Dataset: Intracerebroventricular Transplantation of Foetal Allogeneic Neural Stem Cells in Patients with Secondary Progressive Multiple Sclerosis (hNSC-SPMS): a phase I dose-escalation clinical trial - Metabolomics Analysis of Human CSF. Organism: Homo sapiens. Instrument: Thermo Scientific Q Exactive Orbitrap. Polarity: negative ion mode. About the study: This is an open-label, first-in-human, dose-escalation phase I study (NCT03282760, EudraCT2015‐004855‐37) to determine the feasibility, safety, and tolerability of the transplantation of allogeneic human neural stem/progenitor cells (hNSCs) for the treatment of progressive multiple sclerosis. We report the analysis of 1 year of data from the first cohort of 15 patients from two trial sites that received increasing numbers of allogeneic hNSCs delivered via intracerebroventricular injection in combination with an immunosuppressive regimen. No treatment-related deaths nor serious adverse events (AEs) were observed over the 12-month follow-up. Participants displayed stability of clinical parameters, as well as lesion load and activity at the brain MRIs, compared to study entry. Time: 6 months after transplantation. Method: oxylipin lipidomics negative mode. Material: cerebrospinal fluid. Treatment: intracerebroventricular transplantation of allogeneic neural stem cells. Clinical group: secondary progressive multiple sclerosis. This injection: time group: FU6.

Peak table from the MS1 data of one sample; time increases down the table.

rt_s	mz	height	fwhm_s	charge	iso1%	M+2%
327	457.3173	3.4e4	2	-	-	-
327	369.3008	2.8e4	3	-	-	-
327	148.0505	2.2e4	15	-	-	-
327	515.0515	2.2e4	4	-	-	-
328	227.2012	9.5e4	3	-	-	-
328	295.1892	4.7e4	2	-	-	-
328	489.2778	3.2e4	5	1	28	-
329	490.9961	1.8e5	3	1	39	27
329	739.0876	1.2e5	3	-	-	-
329	717.1053	9.6e4	3	1	68	50
329	740.0886	9.6e4	2	1	62	27
329	649.0357	7.7e4	2	1	62	51
329	641.1069	4.0e4	3	1	45	34
329	761.1320	3.5e4	3	-	-	-
329	762.1321	2.9e4	3	1	60	-
329	755.1330	2.8e4	3	1	64	-
329	721.1289	1.8e5	3	1	60	80
329	223.3758	7.3e4	5	-	-	-
329	734.0957	6.5e4	3	1	60	44
329	239.4455	5.9e4	4	-	-	-
329	233.0279	4.6e4	3	-	-	-
329	307.0472	4.6e4	3	-	-	-
329	159.0085	4.4e4	3	-	-	-
329	222.6836	3.7e4	6	-	-	-
329	165.2613	3.4e4	5	-	-	-
329	238.6777	2.8e4	5	-	-	-
329	313.6569	2.2e4	4	-	-	-
329	597.0800	4.4e4	3	-	-	-
329	685.4173	2.6e4	4	-	-	-
329	748.1476	2.0e4	3	-	-	-
330	568.3620	1.3e5	2	1	29	-
330	691.4276	5.2e4	5	1	40	-
330	222.6786	4.1e4	5	-	-	-
331	327.2330	2.2e5	3	1	29	-
331	395.2203	3.6e4	2	-	-	-
331	269.0340	2.1e4	3	-	-	-
331	659.0268	7.7e4	3	1	60	45
331	731.0669	6.4e4	5	1	65	48
331	585.5101	3.9e4	2	1	40	-
331	644.0866	2.2e4	2	1	50	-
331	256.2361	5.1e4	3	-	-	-
331	643.0856	3.3e4	2	-	-	-
331	613.5415	2.3e4	2	-	-	-
332	112.9843	3.1e5	9	-	-	-
332	115.9194	2.1e5	5	-	-	-
332	299.2589	3.2e4	4	-	-	-
332	297.2435	8.4e4	5	1	22	-
332	655.0682	4.5e4	3	1	61	42
332	717.4438	3.3e4	4	1	41	-
332	352.2858	2.5e4	2	-	-	-
332	583.0276	2.3e4	2	-	-	-
333	613.0758	3.0e5	2	1	55	40
333	431.0326	1.8e5	7	1	40	24
333	497.0928	1.7e5	6	-	-	-
333	282.9948	1.2e5	3	-	-	-
333	499.0898	9.1e4	7	-	-	-
333	649.0543	7.2e4	2	1	58	77
333	343.0527	3.7e4	5	-	-	-
333	659.0816	3.5e4	2	1	56	55
333	523.0262	2.1e4	2	-	-	-
333	439.1527	2.0e4	15	-	-	-
334	785.0927	9.8e4	2	1	69	40
334	775.1839	3.3e4	3	1	72	49
334	561.0553	2.5e4	3	-	-	-
334	490.9961	3.0e5	3	1	43	24
334	739.0874	1.9e5	2	1	59	35
334	557.0595	1.6e5	3	1	52	62
334	723.1273	9.3e4	3	-	-	-
334	387.0974	8.7e4	3	1	28	-
334	649.0346	7.2e4	1	1	61	-
334	775.1472	6.6e4	2	1	57	41
334	755.1331	5.8e4	2	1	52	60
334	641.1070	4.8e4	3	1	63	41
334	725.1245	3.1e4	2	-	-	-
334	505.1423	2.4e4	3	-	-	-
334	565.0170	1.9e4	4	-	-	-
334	761.1325	2.7e5	3	1	66	52
334	734.0960	1.3e5	3	1	59	55
334	457.3171	5.3e4	3	-	-	-
334	611.1147	5.3e4	3	1	60	31
334	748.1470	4.2e4	2	1	53	32
334	759.1137	4.1e4	3	1	76	-
334	627.0560	3.9e4	3	1	47	-
334	163.0604	3.9e4	3	-	-	-
334	653.0893	3.1e4	3	-	-	-
334	747.1188	2.8e4	2	-	-	-
334	741.1204	2.7e4	2	-	-	-
334	740.1213	2.5e4	3	-	-	-
334	480.3093	2.1e4	2	-	-	-
335	112.9842	2.6e5	7	-	-	-
335	657.0468	8.1e4	3	1	51	37
335	167.0440	2.4e4	2	-	-	-
335	463.2340	5.8e4	17	1	36	-
335	729.0863	2.9e4	3	1	59	-
335	257.1756	2.8e4	7	-	-	-
335	227.1649	2.8e4	7	-	-	-
335	493.0691	2.8e5	3	1	41	24
335	375.0243	1.8e5	4	1	27	19
335	538.1143	1.0e5	2	-	-	-
335	509.0100	8.8e4	3	1	53	43
335	573.0900	6.6e4	2	-	-	-
335	429.1953	6.5e4	2	1	31	-
335	539.1116	6.3e4	1	-	-	-
335	470.1977	6.2e4	2	-	-	-
335	451.0582	6.2e4	2	-	-	-
335	515.0515	5.0e4	2	-	-	-
335	421.0298	4.7e4	2	-	-	-
335	505.1498	4.2e4	1	-	-	-
335	474.1920	4.1e4	2	-	-	-
335	627.1468	4.1e4	1	-	-	-
335	418.9585	3.8e4	1	-	-	-
335	501.1515	3.8e4	1	-	-	-
335	575.0877	3.7e4	2	-	-	-
335	311.2017	3.6e4	3	-	-	-
335	116.9195	3.6e4	2	-	-	-
335	538.1853	2.6e4	1	-	-	-
335	520.1039	2.0e4	1	-	-	-
336	537.1137	1.7e5	4	-	-	-
336	407.2650	6.5e4	2	-	-	-
336	143.0702	4.1e4	17	-	-	-
336	725.0874	6.5e4	2	-	-	-
337	303.2330	2.4e5	2	-	-	-
337	253.2170	1.1e5	4	-	-	-
337	191.0190	9.2e4	22	-	-	-
337	101.9324	4.6e4	2	-	-	-
337	283.2641	3.1e5	3	1	28	-
337	537.4169	1.0e5	1	-	-	-
337	301.0057	9.4e4	3	-	-	-
337	508.3060	3.1e5	3	-	-	-
337	460.8369	2.6e5	2	1	28	-
337	281.0156	2.3e5	2	-	-	-
337	461.3874	2.3e5	3	-	-	-
337	120.8253	2.1e5	3	-	-	-
337	115.4046	2.1e5	2	-	-	-
337	537.1330	2.1e5	2	-	-	-
337	509.3162	1.8e5	5	-	-	-
337	393.0701	1.5e5	3	-	-	-
337	120.9416	1.2e5	3	-	-	-
337	103.0386	1.1e5	14	-	-	-
337	283.9944	1.0e5	3	-	-	-
337	226.9864	9.8e4	2	-	-	-
337	241.2168	9.3e4	2	-	-	-
337	555.0965	8.7e4	2	-	-	-
337	560.1481	8.5e4	3	-	-	-
337	120.9595	8.4e4	3	-	-	-
337	377.0032	6.6e4	3	-	-	-
337	121.0929	6.5e4	3	-	-	-
338	339.0013	3.2e5	2	1	25	-
338	633.0565	2.9e5	2	1	52	65
338	431.1225	2.7e5	2	1	40	-
338	549.1308	2.2e5	3	1	51	-
338	639.1272	2.0e5	2	-	-	-
338	529.1036	1.8e5	3	-	-	-
338	653.0885	1.6e5	2	1	54	-
338	643.0856	1.4e5	2	-	-	-
338	208.9756	1.4e5	3	-	-	-
338	355.0186	9.5e4	2	-	-	-
338	115.6542	6.2e4	3	-	-	-
338	579.1799	1.1e5	4	-	-	-
338	284.9745	7.8e4	3	-	-	-
338	538.1313	9.5e4	3	-	-	-
339	117.0544	1.1e5	3	-	-	-
339	537.0775	9.1e4	2	-	-	-
339	419.0520	7.6e4	2	-	-	-
339	145.0495	6.5e4	1	-	-	-
339	449.0440	1.6e5	4	-	-	-
339	491.0905	1.0e5	2	-	-	-
339	495.0481	7.9e4	2	-	-	-
339	195.0141	5.6e4	2	-	-	-
340	525.0761	1.2e5	2	-	-	-
340	725.0864	3.3e5	2	1	49	70
340	367.2641	8.4e4	2	-	-	-
340	279.2329	7.8e4	2	-	-	-
341	583.0269	9.8e4	1	-	-	-
341	734.0949	8.0e4	2	-	-	-
341	378.2761	6.2e4	6	-	-	-
341	418.9589	5.0e4	2	-	-	-
341	315.0574	3.0e5	2	-	-	-
341	136.0466	2.2e5	2	-	-	-
341	167.0192	2.0e5	2	-	-	-
341	707.0763	1.8e5	2	-	-	-
341	581.0499	1.8e5	2	1	55	41
341	211.0457	1.7e5	2	-	-	-
341	672.1487	1.5e5	3	1	68	47
341	708.0764	1.4e5	2	-	-	-
341	709.0761	1.4e5	2	1	52	-
341	133.0678	1.0e5	2	-	-	-
341	717.1056	9.6e4	2	-	-	-
341	150.9877	8.3e4	2	-	-	-
341	207.0872	7.7e4	2	-	-	-
341	243.0531	7.1e4	2	-	-	-
341	713.2008	6.8e4	2	-	-	-
341	300.0428	2.8e5	2	-	-	-
341	285.0648	2.0e5	2	-	-	-
341	239.4438	1.6e5	2	-	-	-
341	223.3743	1.5e5	2	-	-	-
341	164.8213	1.5e5	2	-	-	-
341	210.0658	1.4e5	2	-	-	-
341	312.5077	1.3e5	2	-	-	-
341	238.6727	1.3e5	2	-	-	-
341	222.6794	1.1e5	2	-	-	-
341	357.0139	1.1e5	2	-	-	-
341	169.0336	1.1e5	2	-	-	-
341	241.0387	1.1e5	2	-	-	-
341	297.5798	8.9e4	2	-	-	-
341	313.4969	8.2e4	2	-	-	-
341	283.0856	7.4e4	3	-	-	-
341	653.4082	7.2e4	2	-	-	-
341	314.4908	6.3e4	2	-	-	-
341	103.0386	5.6e4	5	-	-	-
341	750.0796	5.3e4	1	-	-	-
341	296.5121	5.0e4	2	-	-	-
341	747.1180	4.9e4	3	-	-	-
341	340.2034	4.8e4	3	-	-	-
341	391.0911	4.5e4	2	-	-	-
341	165.8155	3.6e4	2	-	-	-
342	699.1864	2.4e5	3	1	59	45
342	227.0217	8.5e4	2	-	-	-
342	499.3647	6.2e4	4	-	-	-
342	660.0264	6.0e4	1	-	-	-
342	745.1173	9.7e4	3	-	-	-
342	422.1905	4.7e4	5	-	-	-
342	162.8925	2.8e4	4	-	-	-
343	524.1115	2.2e4	3	-	-	-
343	530.1368	2.3e4	3	-	-	-
343	316.0583	2.1e4	2	-	-	-
343	460.0922	3.5e4	2	-	-	-
343	238.6768	2.9e4	2	-	-	-
343	222.6832	2.5e4	2	-	-	-
343	148.8199	2.0e4	2	-	-	-
344	785.0542	1.3e5	2	1	64	73
344	789.0504	4.4e4	2	-	-	-
344	642.0155	2.5e4	5	-	-	-
344	521.1369	1.4e5	2	1	42	23
344	613.0758	1.1e5	2	1	57	42
344	432.0321	3.5e4	4	-	-	-
344	312.4958	2.7e4	2	-	-	-
344	433.0289	2.2e4	6	-	-	-
345	659.0270	1.9e5	2	1	52	40
345	795.1478	1.7e5	2	1	72	92
345	669.1206	1.1e5	2	1	67	-
345	153.1022	2.4e4	4	-	-	-
345	597.0804	9.9e4	2	-	-	-
345	599.0790	3.8e4	3	-	-	-
345	747.1179	3.7e4	1	1	46	-
345	156.9799	2.3e4	6	-	-	-
345	449.3118	2.2e4	4	-	-	-
345	669.4585	2.3e4	3	-	-	-
346	701.1659	2.2e5	3	1	58	34
346	589.0700	1.1e5	2	1	48	-
346	150.0661	9.5e4	4	-	-	-
346	522.3209	8.8e4	2	1	38	-
346	771.1160	8.1e4	2	-	-	-
346	715.1810	4.0e4	3	1	66	-
346	686.1137	3.1e4	1	-	-	-
346	704.1423	2.6e4	2	-	-	-
346	687.1146	2.4e4	4	-	-	-
346	216.1236	2.1e4	3	-	-	-
346	419.0508	3.1e5	3	1	32	20
346	696.1466	1.6e5	3	1	58	50
346	423.0093	1.2e5	2	1	33	-
346	347.0112	1.2e5	2	-	-	-
346	304.9644	1.1e5	2	-	-	-
346	519.8403	9.7e4	2	-	-	-
346	465.0563	9.2e4	2	1	39	28
346	695.1656	8.0e4	3	-	-	-
346	772.1168	7.0e4	2	1	79	40
346	710.1656	5.6e4	3	1	57	-
346	681.1503	4.9e4	3	-	-	-
346	682.1497	4.7e4	2	-	-	-
346	521.8305	3.2e4	2	-	-	-
346	739.1917	2.4e4	2	-	-	-
346	453.0370	2.3e4	2	-	-	-
346	350.9695	2.2e4	2	-	-	-
346	539.0929	1.0e5	2	1	46	-
346	699.1486	7.2e4	3	1	60	-
346	389.0581	3.7e4	3	-	-	-
346	274.9716	3.5e4	2	-	-	-
346	477.3431	3.4e4	2	-	-	-
346	343.0525	3.2e4	4	-	-	-
346	414.9971	3.2e4	4	-	-	-
346	232.9242	2.8e4	2	-	-	-
346	433.0112	2.8e4	5	-	-	-
346	147.0663	2.1e4	3	-	-	-
346	680.1547	2.0e4	3	-	-	-
347	463.0954	8.0e4	2	-	-	-
347	571.1109	7.3e4	2	1	53	83
347	211.0457	5.3e4	4	-	-	-
347	415.0923	3.8e4	2	-	-	-
347	714.0574	2.1e4	2	-	-	-
347	719.1493	2.8e5	3	1	61	68
347	224.0314	2.4e5	3	-	-	-
347	165.2605	1.5e5	2	-	-	-
347	661.1342	9.9e4	3	1	32	-
347	210.0657	7.4e4	6	-	-	-
347	167.0191	6.4e4	5	-	-	-
347	323.2205	4.3e4	3	-	-	-
347	169.0336	4.2e4	4	-	-	-
347	150.9877	4.0e4	5	-	-	-
347	747.1694	3.8e4	2	-	-	-
347	520.8352	3.0e4	2	-	-	-
347	597.1203	2.8e4	2	-	-	-
347	683.1468	2.0e4	2	-	-	-
347	133.0395	1.5e5	4	-	-	-
347	164.8179	1.4e5	3	-	-	-
347	773.2044	6.4e4	3	1	63	40
347	735.0637	4.7e4	6	-	-	-
347	593.4791	4.4e4	5	-	-	-
347	746.1682	4.3e4	2	-	-	-
347	641.0142	4.0e4	5	-	-	-
347	165.2636	3.9e4	3	-	-	-
347	136.0466	3.6e4	3	-	-	-
347	312.4990	3.4e4	3	-	-	-
347	761.1317	2.7e4	2	-	-	-
347	701.0739	2.6e4	6	-	-	-
347	154.0611	2.1e4	5	-	-	-
347	100.9979	2.0e4	8	-	-	-
348	581.0491	3.2e5	4	1	60	39
348	641.1067	3.2e5	5	1	55	31
348	490.9962	1.8e5	4	1	47	-
348	734.0956	1.6e5	1	1	56	44
348	639.1274	7.8e4	3	-	-	-
348	756.1151	7.2e4	1	1	60	43
348	676.0959	1.3e5	5	-	-	-
348	600.0608	2.4e4	2	-	-	-
348	255.2328	1.3e5	3	1	23	-
348	595.4944	1.0e5	3	1	41	-
348	357.0138	9.4e4	3	1	32	-
348	281.2487	6.0e4	2	-	-	-
349	447.0640	1.1e5	4	1	42	27
349	134.0235	2.1e4	1	-	-	-
349	667.1413	1.6e5	3	1	62	-
349	685.1514	1.3e5	2	-	-	-
349	686.1522	9.5e4	2	-	-	-
349	238.6724	4.5e4	3	-	-	-
349	206.9963	3.8e4	5	-	-	-
349	733.1208	3.6e4	2	-	-	-
349	797.1263	2.5e5	2	1	57	64
349	793.1688	2.2e5	2	1	68	86
349	723.1245	1.1e5	2	1	50	-
349	721.1262	9.2e4	1	-	-	-
349	687.1500	8.2e4	2	1	38	-
349	223.3751	7.2e4	2	-	-	-
349	722.1276	7.0e4	2	-	-	-
349	492.9952	6.7e4	3	-	-	-
349	239.4447	6.2e4	2	-	-	-
349	222.6794	5.9e4	2	-	-	-
349	677.0941	4.7e4	4	-	-	-
349	565.1087	3.4e4	2	-	-	-
349	566.0168	2.6e4	2	-	-	-
350	625.1485	1.9e5	2	1	52	38
350	761.1503	1.4e5	2	1	59	52
350	283.0858	6.6e4	5	-	-	-
350	243.0531	5.3e4	2	-	-	-
350	164.8203	5.1e4	2	-	-	-
350	141.0295	2.3e4	30	-	-	-
350	579.0698	2.0e5	3	1	52	31
350	715.1255	1.3e5	3	1	66	-
350	656.0678	7.8e4	2	-	-	-
350	657.0664	5.4e4	2	-	-	-
350	581.1056	4.9e4	2	-	-	-
350	463.0589	4.0e4	2	-	-	-
350	655.0669	9.6e4	3	-	-	-
350	565.0165	4.6e4	3	-	-	-
351	657.1584	2.0e5	19	1	42	-
351	654.0868	1.6e5	5	-	-	-
351	713.0550	3.7e4	3	1	67	-
353	779.1161	1.8e5	3	1	66	69
353	283.2642	9.8e4	4	-	-	-
353	417.0712	2.2e4	3	-	-	-
354	653.0866	2.4e5	5	-	-	-
354	719.1494	2.2e5	3	1	62	83
354	224.0313	1.0e5	3	-	-	-
354	749.1351	9.9e4	5	1	31	-
354	752.1942	6.5e4	2	-	-	-
354	773.2061	5.8e4	2	1	73	50
354	563.1294	5.5e4	2	-	-	-
354	753.1957	5.4e4	2	1	77	-
354	766.2085	4.5e4	2	-	-	-
354	767.2084	4.4e4	2	-	-	-
354	567.0883	2.4e5	2	1	45	30
354	655.0872	1.1e5	4	1	37	-
354	659.1574	3.5e4	25	-	-	-
354	667.1416	8.5e4	3	1	65	29
354	594.6287	2.9e4	2	-	-	-
354	713.1473	2.6e4	1	-	-	-
354	397.3321	2.0e4	1	-	-	-
355	243.0885	2.1e4	7	-	-	-
356	449.3124	4.1e4	5	-	-	-
357	767.5320	3.8e4	2	-	-	-
357	297.1530	2.5e4	8	-	-	-
357	425.3635	2.1e4	2	-	-	-
358	563.4680	8.0e4	2	-	-	-
358	491.3593	6.0e4	6	1	34	-
359	781.5475	4.1e4	2	1	54	-
359	208.0972	2.0e4	5	-	-	-
359	473.3996	3.9e4	2	-	-	-
359	795.5634	4.7e4	3	1	50	-
359	769.5475	3.2e4	2	-	-	-
360	253.1194	2.0e4	5	-	-	-
